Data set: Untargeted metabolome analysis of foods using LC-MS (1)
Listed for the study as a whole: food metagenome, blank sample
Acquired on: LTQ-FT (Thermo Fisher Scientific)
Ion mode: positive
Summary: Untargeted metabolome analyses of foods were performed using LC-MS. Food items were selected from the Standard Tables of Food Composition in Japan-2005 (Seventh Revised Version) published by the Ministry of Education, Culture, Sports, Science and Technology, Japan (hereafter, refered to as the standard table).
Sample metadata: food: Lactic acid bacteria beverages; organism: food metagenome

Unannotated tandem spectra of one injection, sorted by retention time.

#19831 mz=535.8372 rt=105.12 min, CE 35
424.0941=100% 429.7570=37% 449.3118=25% 483.3666=49% 491.5124=41%
494.8275=91% 496.0488=38% 498.3160=22% 502.2011=23% 503.8784=74%
505.3829=23% 506.7253=34% 507.7802=53% 508.7247=26% 513.0156=54%
514.9739=55% 515.7131=27% 516.8231=39% 521.3196=49% 522.0071=64%
522.8016=48% 531.1906=20%

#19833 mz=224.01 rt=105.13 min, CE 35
182.8282=100% 200.7973=7%

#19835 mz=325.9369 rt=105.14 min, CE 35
212.0861=6% 268.1985=16% 269.1874=100% 270.2340=11% 274.9146=3%
284.7916=22% 302.8358=13% 304.9650=34% 306.0082=8% 306.7108=6%
307.9423=4% 312.3553=9% 316.2433=3% 322.3488=5%

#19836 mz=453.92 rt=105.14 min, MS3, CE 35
363.8019=100% 379.8186=9% 408.8546=25%

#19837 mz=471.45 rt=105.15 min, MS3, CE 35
375.7093=21% 419.3878=12% 427.3704=24% 449.3943=100% 453.8462=8%

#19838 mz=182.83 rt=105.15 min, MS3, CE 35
138.0878=14% 138.9101=100% 141.8382=4% 179.1881=4%

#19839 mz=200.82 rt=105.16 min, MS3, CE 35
131.8087=5% 138.7048=6% 142.6074=8% 155.0161=100% 156.8781=22%
172.8326=26% 183.2908=14% 185.9290=66%

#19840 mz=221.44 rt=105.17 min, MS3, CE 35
178.0173=3% 201.4858=3% 207.5472=100% 216.2442=18% 216.9722=5%

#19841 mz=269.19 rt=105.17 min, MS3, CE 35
121.0164=6% 212.1050=23% 213.0618=100% 253.2576=9%

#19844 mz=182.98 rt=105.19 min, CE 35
141.8533=100%

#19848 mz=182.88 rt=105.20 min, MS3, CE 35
138.0152=11% 138.9300=100% 141.8671=4% 155.9562=4% 156.9398=4%

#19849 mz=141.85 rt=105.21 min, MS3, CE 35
97.8112=100% 113.9327=5%

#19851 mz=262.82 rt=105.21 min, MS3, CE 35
172.7915=100% 174.7688=98% 190.8633=28% 216.9214=3% 218.8332=40%
234.9191=4%

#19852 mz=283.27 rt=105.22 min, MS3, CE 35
262.9267=100% 271.7695=29% 280.6953=4%

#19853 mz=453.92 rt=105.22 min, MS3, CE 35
363.9377=100% 379.8802=8% 408.8917=21%

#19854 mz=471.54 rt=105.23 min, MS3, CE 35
451.3326=100% 453.4867=93%

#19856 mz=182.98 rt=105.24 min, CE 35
141.8343=100%

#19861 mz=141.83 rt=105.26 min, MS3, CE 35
97.7907=100% 113.8467=4%

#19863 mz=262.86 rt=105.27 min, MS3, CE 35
172.7752=95% 174.8890=100% 190.8155=35% 216.9826=4% 218.9255=42%
234.9316=4% 236.6669=5%

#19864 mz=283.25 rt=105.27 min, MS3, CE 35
262.9003=100% 269.1617=15% 271.7473=41% 280.4113=9%

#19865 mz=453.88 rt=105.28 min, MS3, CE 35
363.8110=100% 379.8255=6% 408.8972=22%

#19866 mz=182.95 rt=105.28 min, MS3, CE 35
96.5496=4% 124.8564=6% 137.8161=4% 138.8634=100% 142.0056=5%
155.9389=6% 156.8757=15%

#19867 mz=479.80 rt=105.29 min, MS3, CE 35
389.7664=100% 407.5943=15% 434.7523=66% 435.8653=48% 451.7816=5%

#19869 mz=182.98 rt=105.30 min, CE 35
141.8372=100%

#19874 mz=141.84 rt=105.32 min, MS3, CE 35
97.8842=100% 113.9321=4%

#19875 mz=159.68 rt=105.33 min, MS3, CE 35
69.7061=100% 141.9081=31%

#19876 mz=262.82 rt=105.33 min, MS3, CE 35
172.7939=100% 174.7985=78% 190.8793=26% 218.9380=36% 236.7272=4%

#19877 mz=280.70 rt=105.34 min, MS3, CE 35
229.9274=4% 262.9285=100%

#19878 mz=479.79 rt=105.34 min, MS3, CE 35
389.7878=100% 407.6109=11% 434.7909=67% 435.8463=40% 451.9504=3%

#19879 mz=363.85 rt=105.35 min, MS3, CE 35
273.8735=5% 291.9166=9% 318.8309=100% 319.9274=82%

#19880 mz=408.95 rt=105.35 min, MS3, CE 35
318.8704=100%

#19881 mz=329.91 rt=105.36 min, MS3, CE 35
244.7885=100% 262.8193=10% 285.9319=12% 288.8933=3% 303.7904=5%

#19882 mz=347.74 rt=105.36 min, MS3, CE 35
317.4688=12% 325.4221=6% 326.8419=5% 329.9019=100% 333.5368=30%
334.4050=15% 336.4588=5%

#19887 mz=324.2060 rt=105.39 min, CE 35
212.1282=5% 268.2144=100% 305.9461=4%

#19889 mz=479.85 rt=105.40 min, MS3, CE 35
389.8230=100% 407.6429=13% 434.8902=46% 435.8216=35% 451.6910=5%

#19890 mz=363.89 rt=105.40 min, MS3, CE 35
291.7765=6% 318.8575=100% 319.8724=81%

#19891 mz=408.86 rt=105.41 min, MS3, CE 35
151.1467=3% 317.0872=7% 318.8823=100% 363.8349=4%

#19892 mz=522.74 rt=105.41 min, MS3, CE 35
416.9020=11% 434.7831=4% 478.7277=100% 479.7526=4% 496.3441=11%

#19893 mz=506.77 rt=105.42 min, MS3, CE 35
388.6825=12% 400.8812=36% 416.7730=9% 417.7879=6% 418.9549=6%
462.7735=100% 463.6849=6% 480.7258=20% 481.5412=6%

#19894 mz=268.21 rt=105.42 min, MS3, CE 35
212.0923=100% 252.4289=4%

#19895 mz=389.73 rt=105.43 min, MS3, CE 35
283.8041=87% 284.5427=3% 301.9769=29% 345.8653=100% 347.1196=6%
361.7405=24% 363.8639=37%

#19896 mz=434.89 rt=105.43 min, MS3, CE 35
328.7487=36% 344.8332=24% 346.8740=23% 347.9235=6% 362.7390=69%
389.8521=100% 390.8393=42% 407.6919=4% 408.7466=5%

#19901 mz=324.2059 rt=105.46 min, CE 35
268.1783=100% 306.1178=3%

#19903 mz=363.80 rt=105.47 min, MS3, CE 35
291.7804=8% 318.8325=71% 319.8861=100%

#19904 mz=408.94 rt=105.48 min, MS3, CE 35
318.8557=100% 336.3063=5%

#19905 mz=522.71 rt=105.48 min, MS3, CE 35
416.7654=9% 478.7294=100% 479.8353=3% 496.4000=22%

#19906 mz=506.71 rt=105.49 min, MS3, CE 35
388.9668=4% 400.7172=29% 418.7690=9% 462.8392=100% 463.8885=6%
480.4171=7% 481.8177=4% 498.8395=4%

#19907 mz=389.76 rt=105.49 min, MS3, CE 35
283.7005=55% 284.7632=3% 301.8393=19% 345.8815=100% 346.8379=6%
361.9257=6% 363.7503=15%

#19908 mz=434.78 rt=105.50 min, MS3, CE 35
328.7068=30% 344.7589=22% 346.7948=41% 362.8648=83% 380.4087=8%
389.9074=100% 390.8116=49% 406.8925=7% 407.7951=11%

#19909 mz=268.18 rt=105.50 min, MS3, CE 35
212.0489=100% 252.2205=5%

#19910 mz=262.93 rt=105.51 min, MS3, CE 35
172.8257=64% 174.8494=100% 177.6567=4% 190.9567=17% 217.1188=3%
218.9263=42% 221.8516=5% 245.3924=9%

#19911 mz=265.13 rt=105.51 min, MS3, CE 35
220.9805=3% 249.1144=100%

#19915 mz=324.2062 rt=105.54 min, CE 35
268.2294=100% 315.1589=3%

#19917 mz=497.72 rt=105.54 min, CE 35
363.9646=7% 394.8415=6% 407.8528=9% 439.1295=13% 441.7036=8%
451.5485=13% 453.8279=15% 454.9206=14% 456.9646=20% 460.9980=30%
468.0195=6% 468.8676=7% 469.9890=32% 475.1840=5% 477.1757=66%
477.8339=7% 479.1939=25% 479.8117=100% 483.1650=22% 484.1149=17%
485.2591=29% 488.5696=22%

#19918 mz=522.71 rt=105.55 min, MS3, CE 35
416.8268=13% 478.7811=100% 479.7179=4% 496.4504=20%

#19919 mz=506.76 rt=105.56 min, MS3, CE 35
400.6876=13% 416.7766=10% 462.8067=100% 463.7549=17% 480.6949=17%

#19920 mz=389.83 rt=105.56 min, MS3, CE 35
283.8080=65% 301.7889=21% 345.9006=100% 347.0043=3% 361.8640=11%
363.7959=20%

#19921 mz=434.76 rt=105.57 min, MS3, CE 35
240.2162=4% 316.7626=5% 328.7850=38% 344.8107=40% 346.8173=33%
362.8458=100% 363.8792=5% 364.8909=6% 380.4994=4% 389.8805=58%
390.7606=80% 406.9416=18% 407.9202=6% 408.6116=12% 424.4221=4%

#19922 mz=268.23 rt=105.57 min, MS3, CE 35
212.0308=100% 252.2132=7%

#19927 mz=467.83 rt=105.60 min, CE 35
363.8219=12% 408.8972=100% 447.2275=3% 449.5437=4% 452.1307=7%

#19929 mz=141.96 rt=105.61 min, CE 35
97.8988=100% 113.9168=4%

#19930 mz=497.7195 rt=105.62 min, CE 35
363.7860=21% 378.8633=29% 391.9497=20% 407.7193=17% 409.0608=13%
434.0794=22% 438.7351=18% 443.3193=29% 446.1050=19% 452.0209=35%
454.9951=55% 455.9530=100% 456.8359=33% 461.3499=14% 474.2123=49%
475.5362=34% 476.3156=75% 476.9752=66% 480.3344=69% 484.8886=75%
488.2438=22% 489.7184=47%

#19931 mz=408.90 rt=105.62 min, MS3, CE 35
318.9122=100%
